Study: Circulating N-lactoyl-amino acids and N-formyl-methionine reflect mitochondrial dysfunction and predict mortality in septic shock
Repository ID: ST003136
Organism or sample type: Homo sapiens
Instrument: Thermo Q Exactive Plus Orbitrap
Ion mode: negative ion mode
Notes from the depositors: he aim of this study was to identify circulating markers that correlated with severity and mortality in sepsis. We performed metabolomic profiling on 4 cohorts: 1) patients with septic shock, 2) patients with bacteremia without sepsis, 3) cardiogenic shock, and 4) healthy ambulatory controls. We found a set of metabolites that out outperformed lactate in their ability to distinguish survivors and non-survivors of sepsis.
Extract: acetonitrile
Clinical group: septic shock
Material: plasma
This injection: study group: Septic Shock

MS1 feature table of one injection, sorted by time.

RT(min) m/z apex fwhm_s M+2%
4.24 251.129 1.4e5 7 -
4.24 186.077 1.2e5 6 -
4.24 375.143 1.2e5 4 -
4.24 330.919 1.1e5 5 -
4.24 242.101 7.0e4 5 -
4.24 151.040 6.4e4 21 -
4.24 284.775 5.5e4 8 -
4.24 227.202 4.9e4 22 -
4.24 215.015 4.7e4 8 -
4.26 201.802 7.8e5 9 -
4.26 208.935 4.7e5 12 -
4.26 119.045 4.5e5 4 -
4.26 212.091 4.1e5 7 -
4.26 268.801 2.3e5 14 -
4.26 210.932 1.8e5 6 -
4.26 188.093 1.7e5 5 -
4.26 182.049 1.4e5 6 -
4.26 170.080 1.0e5 6 -
4.26 185.022 9.8e4 8 -
4.26 208.845 9.7e4 12 -
4.26 280.053 9.6e4 8 -
4.26 229.049 6.5e4 7 -
4.26 99.926 6.1e4 11 -
4.26 125.036 5.3e4 17 -
4.26 319.036 5.1e4 5 -
4.26 159.056 4.9e4 6 -
4.26 132.020 4.8e4 38 -
4.26 219.124 4.1e4 6 -
4.26 218.031 3.9e4 34 -
4.28 116.035 7.5e5 6 -
4.28 233.078 6.8e5 7 -
4.28 143.046 5.2e5 7 -
4.28 247.987 3.4e5 5 -
4.28 91.051 3.2e5 6 -
4.28 296.074 2.8e5 7 -
4.28 304.123 2.2e5 5 -
4.28 163.025 1.8e5 6 -
4.28 599.225 1.7e5 6 -
4.28 317.039 1.4e5 7 -
4.28 294.066 1.1e5 7 -
4.28 172.958 9.5e4 12 -
4.28 115.051 9.0e4 6 -
4.28 216.124 7.9e4 5 -
4.28 120.013 6.4e4 5 -
4.28 145.051 4.3e4 17 -
4.30 271.155 2.8e5 5 -
4.30 103.015 1.7e5 6 -
4.30 575.171 1.3e5 7 -
4.30 172.062 1.0e5 6 -
4.30 290.034 9.4e4 5 -
4.30 171.103 7.8e4 29 -
4.30 188.010 7.2e4 5 -
4.30 283.069 6.9e4 7 -
4.30 328.040 6.3e4 6 -
4.30 401.146 4.4e4 15 -
4.32 153.031 7.3e5 7 -
4.32 301.021 5.5e5 7 25
4.32 306.058 2.7e5 7 -
4.32 487.132 2.3e5 6 -
4.32 327.024 2.1e5 6 -
4.32 435.090 1.7e5 7 -
4.32 279.039 1.1e5 5 -
4.32 265.045 1.1e5 7 -
4.32 252.065 1.0e5 5 -
4.32 227.129 1.0e5 15 -
4.32 110.025 9.8e4 14 -
4.32 244.060 9.4e4 6 -
4.32 294.113 8.8e4 6 -
4.32 379.035 8.6e4 5 -
4.32 358.980 7.7e4 6 -
4.32 174.077 7.3e4 12 -
4.32 207.062 7.0e4 5 -
4.32 574.092 6.8e4 6 -
4.32 329.021 6.3e4 6 -
4.32 360.977 6.1e4 6 -
4.32 183.041 5.9e4 5 -
4.32 200.104 4.9e4 8 -
4.32 360.999 4.8e4 6 -
4.32 394.956 4.6e4 7 -
4.34 362.085 1.5e5 5 -
4.34 427.086 1.5e5 6 -
4.34 135.082 1.4e5 5 -
4.34 350.039 1.1e5 7 -
4.34 527.214 6.5e4 7 -
4.34 384.080 6.2e4 5 -
4.36 184.073 4.5e5 6 -
4.36 165.006 4.4e5 10 -
4.36 254.081 3.5e5 6 -
4.36 248.078 2.8e5 6 -
4.36 140.010 2.8e5 8 -
4.36 157.062 1.7e5 6 -
4.36 256.077 1.2e5 5 -
4.36 97.005 9.9e4 10 -
4.36 242.972 8.6e4 8 -
4.36 113.072 8.1e4 6 -
4.36 106.041 6.4e4 49 -
4.36 300.952 5.4e4 7 -
4.36 377.084 5.2e4 5 -
4.36 102.038 4.5e4 49 -
4.36 227.044 4.5e4 5 -
4.36 131.046 4.4e4 5 -
4.38 217.053 8.1e5 6 -
4.38 146.046 7.6e5 6 -
4.38 220.063 2.8e5 6 -
4.38 240.975 2.7e5 8 -
4.38 613.360 2.1e5 7 -
4.38 216.056 2.0e5 6 -
4.38 139.026 1.4e5 8 -
4.38 244.083 1.3e5 6 -
4.38 231.068 1.1e5 5 -
4.38 298.933 1.1e5 7 -
4.38 184.013 1.1e5 7 -
4.38 96.021 9.5e4 8 -
4.38 219.066 7.1e4 5 -
4.38 300.931 6.6e4 7 -
4.38 158.939 5.7e4 21 -
4.40 216.088 8.8e5 6 -
4.40 158.082 6.4e5 7 -
4.40 276.019 5.3e5 5 -
4.40 244.094 5.2e5 7 -
4.40 221.077 5.1e5 6 -
4.40 247.063 4.9e5 5 -
4.40 207.088 4.9e5 6 -
4.40 269.140 3.4e5 7 -
4.40 225.114 2.9e5 7 -
4.40 176.994 2.8e5 7 -
4.40 154.062 2.5e5 7 -
4.40 158.073 2.2e5 7 -
4.40 280.071 2.1e5 7 -
4.40 144.030 1.9e5 7 -
4.40 298.001 1.4e5 5 -
4.40 246.067 1.1e5 5 -
4.40 261.029 1.1e5 8 -
4.40 178.991 1.0e5 6 -
4.40 269.036 1.0e5 10 -
4.40 271.033 5.5e4 7 -
4.40 201.039 5.3e4 8 -
4.40 171.139 5.1e4 50 -
4.40 203.056 4.5e4 12 -
4.40 267.994 4.0e4 5 -
4.40 94.030 4.0e4 43 -
4.40 281.035 3.9e4 7 -
4.42 218.067 3.6e5 7 -
4.42 156.067 2.2e5 7 -
4.42 127.040 1.4e5 7 -
4.42 262.093 1.4e5 6 -
4.42 223.009 8.0e4 6 -
4.42 155.108 6.9e4 5 -
4.42 318.997 6.6e4 6 -
4.42 198.976 5.0e4 17 -
4.42 257.055 4.4e4 5 -
4.42 170.046 4.4e4 6 -
4.42 185.023 4.1e4 15 -
4.42 191.108 3.9e4 25 -
4.44 267.124 6.2e5 6 -
4.44 212.091 3.7e5 7 -
4.44 131.084 2.1e5 7 -
4.44 233.026 2.1e5 6 -
4.44 219.078 1.8e5 8 -
4.44 195.064 1.8e5 6 -
4.44 405.048 1.3e5 5 -
4.44 312.073 1.2e5 6 -
4.44 170.080 1.1e5 7 -
4.44 242.061 1.1e5 5 -
4.44 226.997 6.8e4 26 -
4.44 209.934 5.3e4 6 -
4.44 99.046 4.2e4 31 -
4.46 199.805 8.7e5 7 -
4.46 346.089 5.9e5 5 -
4.46 208.935 5.4e5 7 -
4.46 128.072 5.1e5 7 -
4.46 181.037 4.8e5 5 -
4.46 194.906 3.9e5 12 -
4.46 263.104 3.7e5 8 -
4.46 174.041 2.6e5 10 -
4.46 483.151 2.6e5 5 -
4.46 369.156 2.3e5 5 -
4.46 257.140 1.7e5 6 -
4.46 309.086 1.7e5 6 -
4.46 201.027 1.2e5 5 -
4.46 172.062 1.2e5 6 -
4.46 250.982 1.1e5 7 -
4.46 122.025 8.6e4 7 -
4.46 158.021 8.2e4 6 -
4.46 220.029 7.8e4 6 -
4.46 157.037 7.0e4 10 -
4.46 336.061 7.0e4 6 -
4.46 286.039 6.2e4 5 -
4.46 202.072 5.8e4 8 -
4.46 200.987 5.2e4 18 -
4.46 288.091 4.6e4 5 -
4.46 201.017 4.5e4 7 -
4.46 140.913 4.2e4 7 -
4.46 200.043 4.2e4 6 -
4.46 215.015 3.9e4 13 -
4.48 152.996 5.1e5 6 -
4.48 283.069 1.5e5 5 -
4.48 130.040 1.3e5 10 -
4.48 276.091 1.2e5 8 -
4.48 194.046 8.2e4 8 -
